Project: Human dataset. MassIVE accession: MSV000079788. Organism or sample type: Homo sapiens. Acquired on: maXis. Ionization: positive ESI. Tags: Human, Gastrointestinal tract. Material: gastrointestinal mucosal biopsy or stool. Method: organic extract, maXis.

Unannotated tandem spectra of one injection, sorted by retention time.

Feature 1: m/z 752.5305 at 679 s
105.0711 <0.06>; 105.8925 <0.05>; 121.1037 <0.05>; 146.9838 <0.31>; 147.0022 <0.06>; 184.0754 <1.00>; 185.0800 <0.29>; 186.0798 <0.12>; 291.2395 <0.04>; 294.3224 <0.05>; 312.3249 <0.05>; 332.2944 <0.04>; 339.2928 <0.04>; 361.2836 <0.15>; 363.2928 <0.17>; 364.2544 <0.06>; 364.3007 <0.05>; 389.3094 <0.07>; 392.2982 <0.11>; 441.2490 <0.05>; 547.4790 <0.04>; 548.4779 <0.06>; 569.4634 <0.13>; 570.4658 <0.05>; 577.5159 <0.04>; 606.5563 <0.06>; 607.5656 <0.07>; 608.5784 <0.07>; 609.5044 <0.05>; 693.4579 <0.06>; 694.4468 <0.04>; 695.4590 <0.04>; 748.6245 <0.04>; 749.6198 <0.04>; 750.5908 <0.04>; 752.5292 <0.11>

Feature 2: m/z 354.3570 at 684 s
102.0876 <0.10>; 114.0861 <0.07>; 115.9582 <0.08>; 123.1135 <0.05>; 135.1126 <0.05>; 142.0596 <0.05>; 147.9765 <0.09>; 148.0815 <0.11>; 149.0885 <0.06>; 172.1628 <0.13>; 173.1207 <0.05>; 184.0681 <0.12>; 186.0675 <0.05>; 190.0938 <0.08>; 192.1024 <0.06>; 199.0094 <0.07>; 200.1976 <0.08>; 201.1578 <0.06>; 218.8960 <0.07>; 222.0452 <0.06>; 235.0192 <0.05>; 235.1197 <0.05>; 240.1018 <0.07>; 247.2288 <0.06>; 253.0889 <0.08>; 256.2451 <0.08>; 264.2539 <0.06>; 265.2677 <0.08>; 269.0884 <0.07>; 274.0049 <0.06>; 280.2390 <0.07>; 284.2815 <0.78>; 285.2849 <0.06>; 286.8965 <0.07>; 306.1267 <0.07>; 354.3578 <1.00>

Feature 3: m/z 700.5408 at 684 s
109.0964 <0.02>; 184.0662 <0.26>; 185.0728 <0.02>; 252.2566 <0.12>; 253.2590 <0.04>; 264.2035 <0.02>; 264.2569 <1.00>; 265.2600 <0.19>; 266.2728 <0.06>; 282.2672 <0.10>; 307.2901 <0.02>; 313.2610 <0.11>; 339.2728 <0.08>; 491.4791 <0.02>; 502.4786 <0.06>; 503.4785 <0.02>; 520.4871 <0.17>; 521.4871 <0.09>; 561.5137 <0.02>; 682.5259 <0.06>; 683.5322 <0.02>

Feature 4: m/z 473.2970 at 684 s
96.9097 <0.13>; 110.1024 <0.09>; 115.0520 <0.08>; 161.1324 <0.10>; 163.0634 <0.09>; 184.0623 <0.17>; 185.0032 <0.10>; 189.1167 <0.10>; 207.0616 <0.10>; 213.9309 <0.11>; 229.0995 <0.10>; 230.1357 <0.09>; 237.1020 <0.09>; 249.0566 <0.35>; 250.0528 <0.15>; 250.0811 <0.14>; 305.1154 <0.86>; 306.1259 <0.29>; 313.0621 <0.11>; 316.2178 <0.08>; 335.7353 <0.10>; 338.1836 <0.09>; 345.1239 <0.09>; 355.2487 <0.10>; 361.1770 <1.00>; 361.2297 <0.21>; 362.1789 <0.36>; 365.1552 <0.08>; 375.3018 <0.10>; 416.1468 <0.10>; 417.2332 <0.17>; 419.1895 <0.09>; 430.2209 <0.11>; 431.4174 <0.08>; 434.7474 <0.14>; 469.1774 <0.14>

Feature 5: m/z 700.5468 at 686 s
184.0675 <0.23>; 184.1731 <0.02>; 252.2600 <0.12>; 253.2611 <0.05>; 256.2528 <0.03>; 264.2596 <1.00>; 265.2615 <0.26>; 266.2715 <0.03>; 282.2678 <0.20>; 313.2641 <0.12>; 339.2775 <0.06>; 341.2873 <0.02>; 490.4775 <0.02>; 491.4955 <0.02>; 502.4826 <0.07>; 503.4815 <0.03>; 520.4868 <0.23>; 521.4893 <0.06>; 522.4988 <0.03>; 682.5382 <0.07>; 683.5425 <0.06>

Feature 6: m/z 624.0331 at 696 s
289.9432 <0.02>; 331.9521 <0.03>; 393.9693 <0.04>; 415.9727 <0.03>; 455.9865 <0.03>; 475.9921 <0.04>; 477.9908 <0.05>; 540.0064 <0.13>; 541.0096 <0.03>; 558.0167 <0.05>; 622.0300 <1.00>; 624.0334 <0.03>

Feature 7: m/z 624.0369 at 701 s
351.9615 <0.02>; 393.9698 <0.04>; 413.9776 <0.03>; 415.9726 <0.02>; 455.9924 <0.03>; 475.9924 <0.04>; 477.9904 <0.06>; 540.0068 <0.13>; 558.0164 <0.04>; 622.0309 <1.00>; 624.0342 <0.02>

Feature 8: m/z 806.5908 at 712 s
125.0048 <0.04>; 146.9858 <0.24>; 184.0784 <1.00>; 185.0813 <0.06>; 599.5161 <0.05>; 601.5297 <0.03>; 603.5487 <0.04>; 621.4980 <0.13>; 622.5012 <0.05>; 623.5164 <0.03>; 625.5292 <0.05>; 745.4947 <0.08>; 746.5041 <0.04>; 749.5305 <0.03>; 804.5714 <0.06>; 806.5828 <0.08>

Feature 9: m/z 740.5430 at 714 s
95.0901 <0.05>; 105.0732 <0.03>; 109.1060 <0.06>; 117.0733 <0.03>; 119.0896 <0.04>; 123.1217 <0.03>; 133.1055 <0.03>; 135.1187 <0.03>; 137.1402 <0.03>; 145.1077 <0.03>; 146.9848 <0.05>; 147.1205 <0.03>; 149.1355 <0.03>; 157.1032 <0.03>; 159.1230 <0.03>; 161.1367 <0.04>; 163.1513 <0.04>; 175.1541 <0.03>; 184.0776 <0.30>; 203.1857 <0.11>; 204.1891 <0.02>; 221.2317 <0.03>; 239.2420 <0.08>; 241.2010 <0.03>; 269.2337 <0.03>; 282.2868 <0.07>; 313.2820 <0.60>; 314.2851 <0.09>; 330.2868 <0.07>; 331.2903 <0.03>; 361.2828 <0.05>; 599.5193 <1.00>; 600.5236 <0.48>; 601.5275 <0.10>; 602.5304 <0.04>; 683.5227 <0.03>

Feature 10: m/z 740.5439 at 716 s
91.0571 <0.03>; 95.0879 <0.03>; 105.0729 <0.03>; 107.0880 <0.04>; 109.1041 <0.04>; 117.0744 <0.02>; 119.0893 <0.08>; 121.1067 <0.02>; 123.1192 <0.02>; 131.0879 <0.03>; 133.1055 <0.05>; 137.1364 <0.02>; 145.1066 <0.04>; 157.1062 <0.02>; 161.1378 <0.03>; 164.0141 <0.03>; 175.1525 <0.03>; 184.0785 <0.11>; 185.1359 <0.02>; 203.1859 <0.10>; 204.1884 <0.03>; 239.2437 <0.10>; 269.2335 <0.04>; 282.2863 <0.02>; 313.2828 <0.71>; 314.2849 <0.17>; 330.2881 <0.10>; 331.2901 <0.04>; 361.2825 <0.05>; 367.2936 <0.04>; 368.2906 <0.03>; 599.5211 <1.00>; 600.5238 <0.49>; 601.5293 <0.11>; 602.5293 <0.02>

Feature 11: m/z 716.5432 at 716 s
95.0883 <0.04>; 109.1051 <0.03>; 123.1216 <0.03>; 135.1217 <0.04>; 137.1364 <0.03>; 149.1362 <0.04>; 151.1519 <0.03>; 184.0783 <0.17>; 239.2424 <0.09>; 263.2428 <0.06>; 306.2885 <0.05>; 313.2821 <0.05>; 314.2885 <0.02>; 337.2825 <0.03>; 575.5204 <1.00>; 576.5229 <0.43>; 577.5255 <0.08>

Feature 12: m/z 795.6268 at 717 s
109.1047 <0.04>; 121.1031 <0.04>; 125.0033 <0.07>; 137.1321 <0.04>; 146.9863 <0.32>; 163.1508 <0.04>; 166.0663 <0.04>; 184.0790 <1.00>; 185.0807 <0.09>; 186.0755 <0.03>; 187.0883 <0.04>; 308.3142 <0.03>; 311.2619 <0.04>; 353.2989 <0.03>; 354.2874 <0.03>; 589.5709 <0.14>; 590.5779 <0.04>; 591.5756 <0.03>; 599.5358 <0.03>; 605.5753 <0.06>; 606.5753 <0.07>; 607.5785 <0.12>; 608.5724 <0.04>; 611.5503 <0.14>; 612.5557 <0.08>; 649.5452 <0.03>; 650.5357 <0.05>; 651.5508 <0.10>; 652.5512 <0.06>; 655.5797 <0.05>; 733.5314 <0.06>; 735.5497 <0.25>; 736.5549 <0.15>; 737.5529 <0.04>; 793.5948 <0.06>; 795.6280 <0.15>

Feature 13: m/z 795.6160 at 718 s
111.1220 <0.05>; 137.1380 <0.03>; 146.9844 <0.29>; 166.0613 <0.03>; 177.1660 <0.03>; 184.0760 <1.00>; 185.0806 <0.04>; 186.0813 <0.03>; 203.1788 <0.05>; 238.0899 <0.03>; 266.2556 <0.03>; 271.9908 <0.03>; 289.2916 <0.03>; 307.3077 <0.03>; 409.3013 <0.03>; 589.5613 <0.10>; 590.5652 <0.05>; 605.5574 <0.06>; 606.5610 <0.07>; 607.5615 <0.09>; 609.4937 <0.04>; 611.5425 <0.09>; 612.5503 <0.05>; 650.5319 <0.04>; 651.5368 <0.07>; 652.5375 <0.06>; 655.5778 <0.03>; 656.5787 <0.03>; 733.5150 <0.03>; 734.5322 <0.04>; 735.5367 <0.24>; 736.5417 <0.13>; 737.5505 <0.06>; 792.5913 <0.04>; 793.5681 <0.03>; 795.6183 <0.14>

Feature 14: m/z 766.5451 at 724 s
95.0859 <0.04>; 105.0734 <0.02>; 109.1024 <0.03>; 119.0872 <0.04>; 121.1029 <0.04>; 125.0006 <0.03>; 129.0709 <0.02>; 131.0865 <0.03>; 135.1183 <0.04>; 145.1007 <0.02>; 147.1190 <0.03>; 149.1343 <0.03>; 171.1205 <0.03>; 184.0752 <1.00>; 185.0777 <0.09>; 203.1804 <0.08>; 247.2424 <0.04>; 265.2554 <0.06>; 269.2299 <0.04>; 308.2957 <0.03>; 330.2836 <0.09>; 339.2919 <0.41>; 340.2976 <0.13>; 361.2759 <0.02>; 393.3083 <0.03>; 625.5243 <0.93>; 626.5290 <0.40>; 627.5311 <0.11>; 628.5373 <0.03>; 709.5222 <0.02>; 763.6173 <0.03>

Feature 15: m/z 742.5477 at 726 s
95.0873 <0.02>; 109.1023 <0.04>; 121.1035 <0.03>; 123.1181 <0.03>; 135.1187 <0.03>; 149.1333 <0.03>; 184.0763 <0.35>; 263.2412 <0.06>; 265.2550 <0.07>; 306.2824 <0.06>; 337.2779 <0.03>; 339.2938 <0.04>; 599.5107 <0.03>; 601.5266 <1.00>; 602.5297 <0.46>; 603.5328 <0.11>

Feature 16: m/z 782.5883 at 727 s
125.0027 <0.08>; 184.0799 <1.00>; 185.0805 <0.18>; 186.0814 <0.03>; 782.5856 <0.17>

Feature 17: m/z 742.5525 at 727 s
109.1038 <0.03>; 121.1036 <0.03>; 123.1199 <0.02>; 135.1190 <0.03>; 149.1354 <0.03>; 153.1307 <0.02>; 163.1513 <0.02>; 184.0764 <0.27>; 247.2451 <0.03>; 263.2412 <0.05>; 265.2569 <0.07>; 306.2841 <0.07>; 307.2862 <0.02>; 337.2789 <0.04>; 339.2941 <0.04>; 601.5301 <1.00>; 602.5330 <0.51>; 603.5351 <0.09>

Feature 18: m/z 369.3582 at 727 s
95.0873 <0.15>; 105.0718 <0.30>; 107.0878 <0.61>; 109.1029 <0.48>; 119.0873 <0.41>; 120.0926 <0.12>; 121.1036 <0.19>; 123.1161 <0.26>; 133.1045 <0.46>; 135.1200 <0.43>; 145.1042 <0.18>; 147.1191 <1.00>; 148.1231 <0.13>; 149.1363 <0.33>; 150.1406 <0.10>; 159.1209 <0.22>; 161.1350 <0.64>; 162.1391 <0.12>; 163.1521 <0.10>; 165.1674 <0.12>; 173.1367 <0.17>; 175.1522 <0.31>; 176.1548 <0.13>; 177.1685 <0.10>; 189.1667 <0.20>; 193.1939 <0.12>; 201.1696 <0.11>; 215.1828 <0.30>; 216.1855 <0.10>; 218.2006 <0.10>; 233.2276 <0.14>; 243.2146 <0.10>; 247.2424 <0.10>; 259.2486 <0.16>; 273.2562 <0.20>; 369.3575 <0.60>

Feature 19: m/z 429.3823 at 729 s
117.0725 <0.06>; 134.9943 <0.07>; 137.0994 <0.10>; 145.1092 <0.07>; 149.0990 <0.13>; 150.1046 <0.07>; 151.1146 <0.06>; 153.0364 <0.07>; 159.1270 <0.08>; 163.1163 <0.07>; 163.9458 <0.07>; 164.1163 <0.09>; 165.0946 <1.00>; 166.0997 <0.11>; 174.9964 <0.07>; 177.0946 <0.12>; 177.1304 <0.12>; 184.0783 <0.17>; 186.9964 <0.06>; 187.1145 <0.09>; 190.1389 <0.06>; 191.1097 <0.17>; 205.1279 <0.15>; 206.1293 <0.08>; 209.0247 <0.07>; 215.1434 <0.09>; 219.1431 <0.16>; 225.0497 <0.11>; 290.1667 <0.06>; 303.2354 <0.09>; 304.2379 <0.11>; 317.2500 <0.13>; 318.1677 <0.07>; 323.0117 <0.07>; 411.3811 <0.10>; 429.3847 <0.12>

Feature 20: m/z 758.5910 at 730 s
125.0035 <0.08>; 184.0811 <1.00>; 185.0816 <0.20>; 186.0824 <0.03>; 758.5892 <0.21>

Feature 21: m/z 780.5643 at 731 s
146.9847 <0.26>; 184.0770 <1.00>; 185.0797 <0.04>; 575.5128 <0.07>; 576.5152 <0.03>; 597.4948 <0.17>; 598.4976 <0.06>; 721.4887 <0.14>; 722.4926 <0.06>; 780.5639 <0.18>

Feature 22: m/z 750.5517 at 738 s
105.0707 <0.06>; 109.1039 <0.07>; 119.0871 <0.05>; 121.1036 <0.11>; 129.0588 <0.06>; 131.0880 <0.05>; 133.1032 <0.07>; 136.1220 <0.05>; 137.0993 <0.05>; 145.1011 <0.05>; 159.1165 <0.06>; 164.0092 <0.05>; 171.1166 <0.09>; 184.0755 <0.82>; 185.0785 <0.26>; 201.1613 <0.06>; 203.1850 <0.12>; 227.1841 <0.06>; 266.2861 <0.07>; 279.2702 <0.16>; 280.2769 <0.06>; 330.2882 <0.05>; 361.2774 <0.43>; 362.2830 <0.11>; 363.2809 <0.06>; 364.2634 <0.16>; 365.2722 <0.06>; 387.2935 <1.00>; 388.2967 <0.31>; 389.3028 <0.08>; 390.2812 <0.10>; 391.2829 <0.05>; 606.5559 <0.06>; 609.5356 <0.10>; 610.5267 <0.05>; 611.5463 <0.10>

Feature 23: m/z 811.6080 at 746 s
125.0017 <0.02>; 146.9836 <0.27>; 184.0756 <1.00>; 185.0793 <0.09>; 467.2550 <0.02>; 502.3307 <0.07>; 503.3356 <0.03>; 504.3494 <0.05>; 505.3531 <0.02>; 522.2584 <0.02>; 602.5296 <0.03>; 603.5344 <0.03>; 605.5566 <0.07>; 606.5549 <0.05>; 623.5051 <0.03>; 624.5071 <0.04>; 625.5154 <0.06>; 627.5368 <0.09>; 628.5425 <0.06>; 748.5097 <0.06>; 749.5086 <0.07>; 750.5151 <0.03>; 751.5325 <0.10>; 752.5328 <0.04>; 807.5773 <0.06>; 808.5852 <0.10>; 809.5917 <0.05>; 811.6077 <0.05>

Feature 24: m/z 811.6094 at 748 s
146.9834 <0.43>; 147.9882 <0.03>; 184.0757 <1.00>; 185.0800 <0.09>; 208.0039 <0.04>; 363.9884 <0.02>; 502.3307 <0.08>; 503.3419 <0.03>; 504.3457 <0.06>; 601.5272 <0.03>; 602.5348 <0.04>; 603.5291 <0.03>; 605.5563 <0.06>; 606.5597 <0.04>; 607.5605 <0.02>; 624.5118 <0.08>; 625.5167 <0.08>; 627.5392 <0.08>; 628.5428 <0.09>; 748.5040 <0.04>; 749.5118 <0.06>; 750.5079 <0.02>; 751.5329 <0.14>; 752.5372 <0.05>; 807.5797 <0.05>; 808.5870 <0.11>; 809.5900 <0.05>; 811.6099 <0.11>

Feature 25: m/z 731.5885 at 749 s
96.0912 <0.05>; 111.1206 <0.04>; 121.1054 <0.07>; 135.1167 <0.09>; 164.1533 <0.06>; 165.1662 <0.06>; 177.1661 <0.05>; 184.0762 <0.90>; 185.0765 <0.06>; 191.2053 <0.04>; 247.2446 <0.12>; 265.2589 <0.08>; 289.2923 <0.05>; 292.3119 <0.04>; 294.3185 <0.06>; 295.3199 <0.04>; 307.3002 <0.16>; 308.3028 <0.09>; 321.2753 <0.04>; 327.2976 <0.04>; 337.2783 <0.24>; 338.2830 <0.22>; 339.2941 <1.00>; 340.2972 <0.23>; 341.3004 <0.09>; 390.2857 <0.05>; 392.3006 <0.15>; 393.2990 <0.05>; 587.5414 <0.11>; 588.5529 <0.09>; 589.5317 <0.21>; 589.6438 <0.05>; 590.5341 <0.05>; 591.5751 <0.13>; 592.5800 <0.06>; 712.6622 <0.05>

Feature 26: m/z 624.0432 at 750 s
331.9597 <0.03>; 393.9752 <0.04>; 413.9827 <0.02>; 415.9788 <0.03>; 455.9938 <0.02>; 475.9998 <0.03>; 477.9951 <0.07>; 540.0121 <0.12>; 558.0244 <0.06>; 622.0388 <1.00>; 624.0413 <0.02>

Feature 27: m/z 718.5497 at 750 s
95.0894 <0.06>; 97.1025 <0.05>; 98.1088 <0.03>; 107.1381 <0.03>; 109.1051 <0.12>; 111.1124 <0.03>; 121.1031 <0.04>; 135.1180 <0.04>; 137.1342 <0.05>; 139.1475 <0.03>; 149.1360 <0.03>; 184.0761 <0.76>; 185.0826 <0.08>; 186.8900 <0.03>; 239.2453 <0.06>; 239.2757 <0.05>; 240.2421 <0.04>; 245.2314 <0.03>; 248.2602 <0.03>; 265.2589 <0.15>; 282.2837 <0.07>; 282.3191 <0.03>; 286.2572 <0.03>; 308.2990 <0.12>; 313.2760 <0.07>; 327.2946 <0.05>; 339.2965 <0.07>; 418.2867 <0.03>; 548.8572 <0.03>; 575.5172 <0.04>; 576.5313 <0.05>; 577.5277 <1.00>; 578.5334 <0.38>; 579.5331 <0.18>; 580.5347 <0.03>; 699.6216 <0.03>

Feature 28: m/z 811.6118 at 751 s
125.0019 <0.06>; 146.9839 <0.48>; 147.9874 <0.04>; 148.9900 <0.02>; 149.1373 <0.03>; 164.9937 <0.02>; 184.0765 <1.00>; 185.0766 <0.04>; 265.2554 <0.03>; 467.2561 <0.03>; 502.3345 <0.06>; 503.3394 <0.02>; 504.3470 <0.06>; 524.2614 <0.02>; 528.3546 <0.02>; 601.5206 <0.06>; 602.5305 <0.06>; 603.5393 <0.04>; 605.5587 <0.08>; 606.5618 <0.05>; 623.5114 <0.03>; 624.5148 <0.08>; 625.5209 <0.07>; 626.5187 <0.03>; 627.5419 <0.16>; 628.5419 <0.06>; 629.5562 <0.03>; 747.5045 <0.03>; 748.5116 <0.07>; 749.5186 <0.09>; 751.5370 <0.11>; 752.5357 <0.06>; 807.5811 <0.11>; 808.5892 <0.14>; 809.5942 <0.05>; 811.6180 <0.10>

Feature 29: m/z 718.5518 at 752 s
95.0880 <0.07>; 97.1047 <0.02>; 109.1030 <0.05>; 121.1036 <0.03>; 124.1244 <0.02>; 125.0026 <0.03>; 135.1211 <0.03>; 137.1351 <0.02>; 151.1496 <0.02>; 165.1654 <0.02>; 184.0768 <0.32>; 239.2410 <0.10>; 247.2469 <0.02>; 265.2566 <0.11>; 266.2614 <0.03>; 282.2843 <0.03>; 308.3023 <0.07>; 313.2798 <0.04>; 339.2969 <0.07>; 340.3017 <0.03>; 575.5155 <0.04>; 577.5284 <1.00>; 578.5333 <0.46>; 579.5344 <0.14>

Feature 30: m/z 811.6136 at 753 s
125.0035 <0.04>; 146.9848 <0.51>; 147.9871 <0.05>; 164.9913 <0.03>; 184.0773 <1.00>; 184.1156 <0.03>; 185.0793 <0.15>; 207.9970 <0.03>; 247.2458 <0.04>; 265.2603 <0.03>; 444.2628 <0.03>; 502.3428 <0.04>; 504.3531 <0.08>; 505.3536 <0.04>; 529.3644 <0.03>; 602.5355 <0.10>; 603.5287 <0.03>; 604.5410 <0.04>; 605.5609 <0.11>; 606.5639 <0.11>; 607.5715 <0.03>; 623.5057 <0.04>; 624.5086 <0.13>; 625.5167 <0.11>; 627.5416 <0.11>; 628.5471 <0.21>; 629.5466 <0.05>; 748.5191 <0.06>; 749.5058 <0.09>; 751.5380 <0.15>; 752.5388 <0.08>; 806.5749 <0.03>; 807.5865 <0.07>; 808.5854 <0.09>; 809.5950 <0.05>; 811.6148 <0.07>

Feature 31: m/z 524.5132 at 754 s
121.1031 <0.03>; 236.2415 <0.04>; 238.2579 <0.15>; 250.2580 <1.00>; 251.2620 <0.19>; 252.2685 <0.04>; 256.2682 <0.05>; 264.2742 <0.15>; 265.2757 <0.04>; 268.2687 <0.20>; 269.2722 <0.03>; 282.2830 <0.03>; 506.5038 <0.03>; 507.5073 <0.02>

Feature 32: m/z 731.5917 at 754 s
97.1044 <0.04>; 98.1073 <0.05>; 113.0659 <0.04>; 113.1040 <0.05>; 124.1270 <0.04>; 139.1165 <0.04>; 151.1535 <0.05>; 155.0141 <0.05>; 157.1630 <0.05>; 183.9352 <0.05>; 184.0762 <0.73>; 221.2041 <0.05>; 263.2421 <0.06>; 294.3174 <0.08>; 307.3076 <0.12>; 307.3824 <0.04>; 308.3025 <0.11>; 308.3403 <0.05>; 310.3201 <0.07>; 337.2796 <0.09>; 338.2856 <0.10>; 339.2514 <0.05>; 339.2980 <1.00>; 340.2976 <0.38>; 341.3095 <0.08>; 364.2743 <0.05>; 364.3035 <0.12>; 367.3254 <0.05>; 392.3017 <0.14>; 393.2970 <0.07>; 394.3055 <0.06>; 587.5465 <0.08>; 589.5396 <0.12>; 591.5800 <0.11>; 592.5774 <0.07>; 715.6629 <0.04>

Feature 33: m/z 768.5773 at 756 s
120.9775 <0.02>; 125.0040 <0.04>; 133.1028 <0.03>; 146.9862 <0.09>; 184.0783 <1.00>; 185.0794 <0.08>; 186.0793 <0.02>; 267.2733 <0.02>; 287.2399 <0.02>; 330.2843 <0.02>; 339.2939 <0.03>; 341.3126 <0.09>; 395.3288 <0.03>; 526.3282 <0.02>; 563.5103 <0.03>; 564.5563 <0.02>; 585.5037 <0.03>; 625.5363 <0.02>; 626.5307 <0.03>; 627.5492 <0.29>; 628.5541 <0.19>; 629.5557 <0.03>; 766.5909 <0.08>

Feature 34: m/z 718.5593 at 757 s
95.0892 <0.03>; 109.1042 <0.04>; 121.1047 <0.02>; 135.1212 <0.03>; 149.1367 <0.02>; 184.0786 <0.06>; 239.2437 <0.09>; 265.2608 <0.09>; 266.2630 <0.02>; 308.3029 <0.07>; 313.2817 <0.04>; 339.2979 <0.04>; 577.5361 <1.00>; 578.5395 <0.37>; 579.5411 <0.10>

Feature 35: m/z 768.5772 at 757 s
105.0743 <0.04>; 109.1042 <0.04>; 119.0918 <0.02>; 131.0899 <0.03>; 133.1043 <0.03>; 135.1214 <0.04>; 146.9871 <0.05>; 147.1196 <0.03>; 165.1728 <0.02>; 171.1213 <0.03>; 176.1541 <0.03>; 184.0788 <1.00>; 185.0841 <0.12>; 186.0861 <0.04>; 187.1537 <0.03>; 203.1869 <0.07>; 204.1892 <0.03>; 267.2770 <0.07>; 269.2336 <0.03>; 330.2886 <0.06>; 331.3001 <0.03>; 339.3022 <0.04>; 340.3034 <0.02>; 341.3141 <0.40>; 342.3174 <0.08>; 362.2865 <0.04>; 453.2452 <0.02>; 625.7465 <0.02>; 627.4918 <0.02>; 627.5522 <0.68>; 627.6387 <0.04>; 628.5549 <0.42>; 628.6456 <0.03>; 629.5598 <0.12>; 709.4988 <0.03>; 766.5887 <0.03>

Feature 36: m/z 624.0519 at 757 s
393.9807 <0.03>; 413.9889 <0.03>; 456.0011 <0.03>; 476.0087 <0.03>; 478.0027 <0.06>; 540.0217 <0.12>; 541.0267 <0.02>; 558.0317 <0.05>; 622.0474 <1.00>; 624.0568 <0.03>

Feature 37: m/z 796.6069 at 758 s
95.0873 <0.05>; 104.1119 <0.02>; 109.1072 <0.03>; 120.9680 <0.03>; 125.0048 <0.03>; 130.0798 <0.03>; 133.1103 <0.02>; 146.9858 <0.16>; 149.1355 <0.03>; 166.1047 <0.02>; 184.0778 <1.00>; 184.2064 <0.02>; 185.0804 <0.06>; 227.1373 <0.02>; 237.1236 <0.03>; 247.2496 <0.03>; 270.1685 <0.02>; 291.1719 <0.03>; 359.2568 <0.03>; 503.2194 <0.02>; 504.3571 <0.02>; 540.2271 <0.03>; 597.4836 <0.03>; 601.5176 <0.03>; 611.5042 <0.04>; 623.5125 <0.03>; 652.2514 <0.03>; 653.5695 <0.12>; 654.5650 <0.11>; 655.5729 <0.03>; 752.7391 <0.03>; 780.5698 <0.04>; 784.5957 <0.04>; 785.6223 <0.02>; 794.5983 <0.05>; 796.6079 <0.03>

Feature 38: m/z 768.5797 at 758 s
95.0887 <0.04>; 105.0730 <0.08>; 109.1061 <0.03>; 119.0892 <0.05>; 123.1231 <0.03>; 125.0042 <0.02>; 133.1063 <0.06>; 137.1375 <0.02>; 145.1081 <0.03>; 146.9865 <0.05>; 147.1212 <0.03>; 163.1551 <0.03>; 164.0138 <0.04>; 173.1385 <0.03>; 176.1618 <0.03>; 184.0796 <0.78>; 185.0832 <0.05>; 187.1491 <0.03>; 203.1871 <0.10>; 267.2757 <0.05>; 268.2857 <0.04>; 269.2358 <0.03>; 330.2892 <0.11>; 339.2971 <0.03>; 341.3169 <0.39>; 342.3196 <0.17>; 343.3207 <0.03>; 361.2894 <0.04>; 362.2910 <0.03>; 395.3307 <0.05>; 585.4999 <0.04>; 627.5555 <1.00>; 628.5581 <0.60>; 628.6241 <0.02>; 629.5624 <0.12>; 766.5907 <0.03>

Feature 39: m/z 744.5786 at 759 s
95.0895 <0.04>; 107.0959 <0.04>; 109.1044 <0.03>; 110.1130 <0.03>; 120.9711 <0.04>; 121.1068 <0.05>; 123.1206 <0.06>; 125.0041 <0.04>; 135.1201 <0.05>; 137.1428 <0.03>; 151.1555 <0.05>; 164.0135 <0.08>; 165.1701 <0.06>; 169.1657 <0.05>; 184.0798 <1.00>; 185.0844 <0.08>; 191.1871 <0.03>; 247.2491 <0.06>; 265.2625 <0.14>; 266.2646 <0.05>; 267.2807 <0.05>; 308.3057 <0.06>; 309.3083 <0.04>; 321.2996 <0.04>; 339.2977 <0.20>; 462.3107 <0.04>; 600.5237 <0.11>; 601.5332 <0.17>; 602.5377 <0.07>; 603.5546 <0.81>; 603.6408 <0.05>; 604.5583 <0.61>; 605.5657 <0.21>; 606.5728 <0.09>; 607.4274 <0.04>; 741.5446 <0.04>

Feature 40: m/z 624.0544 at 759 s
393.9858 <0.05>; 413.9948 <0.03>; 415.9855 <0.03>; 456.0028 <0.04>; 457.9983 <0.02>; 476.0124 <0.03>; 478.0052 <0.06>; 540.0250 <0.16>; 541.0251 <0.03>; 558.0332 <0.04>; 622.0513 <1.00>; 624.0532 <0.03>
